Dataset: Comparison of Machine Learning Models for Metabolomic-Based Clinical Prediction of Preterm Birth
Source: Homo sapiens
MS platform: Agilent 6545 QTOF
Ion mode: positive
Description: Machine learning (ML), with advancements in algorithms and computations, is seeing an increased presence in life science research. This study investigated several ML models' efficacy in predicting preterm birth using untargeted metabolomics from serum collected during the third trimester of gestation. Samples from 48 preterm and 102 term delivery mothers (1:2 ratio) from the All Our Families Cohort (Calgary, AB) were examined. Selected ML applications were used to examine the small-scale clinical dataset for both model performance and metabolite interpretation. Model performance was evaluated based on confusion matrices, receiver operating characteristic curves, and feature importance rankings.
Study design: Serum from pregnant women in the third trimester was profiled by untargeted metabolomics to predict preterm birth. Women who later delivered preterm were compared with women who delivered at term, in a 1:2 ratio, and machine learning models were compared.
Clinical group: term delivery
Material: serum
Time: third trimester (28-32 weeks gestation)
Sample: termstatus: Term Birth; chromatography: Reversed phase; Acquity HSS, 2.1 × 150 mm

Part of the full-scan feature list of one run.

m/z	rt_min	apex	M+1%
323.146	8.95	5.9e4	-
241.177	8.96	8.9e3	10
425.213	8.97	9.6e3	19
432.237	8.99	6.6e4	19
437.193	9.00	6.8e5	24
415.211	9.00	9.3e4	19
468.307	9.00	4.7e4	16
851.397	9.00	3.8e4	45
490.289	9.00	1.9e4	18
453.166	9.01	1.6e4	18
805.412	9.03	2.5e4	36
563.375	9.03	7.8e3	-
369.226	9.04	9.2e3	17
391.209	9.05	1.7e5	17
176.143	9.06	1.5e4	11
270.148	9.07	4.4e4	12
236.165	9.12	1.9e5	11
190.159	9.12	9.6e3	-
519.348	9.14	9.5e3	-
323.146	9.14	4.2e4	11
518.323	9.16	1.5e4	-
411.198	9.17	3.8e4	15
542.323	9.20	4.9e4	21
564.305	9.20	1.6e4	22
517.172	9.21	6.1e4	15
475.323	9.21	8.2e3	21
290.638	9.21	8.0e3	28
337.234	9.23	9.4e4	13
467.260	9.23	1.1e4	20
306.263	9.26	9.7e3	14
249.182	9.28	1.0e5	10
335.182	9.30	1.6e5	13
494.323	9.34	5.5e4	18
423.198	9.34	2.4e4	15
516.305	9.34	1.8e4	19
266.639	9.34	8.5e3	25
331.151	9.37	1.6e4	12
437.193	9.39	1.4e5	18
253.140	9.39	2.6e4	9
90.507	9.41	7.8e3	-
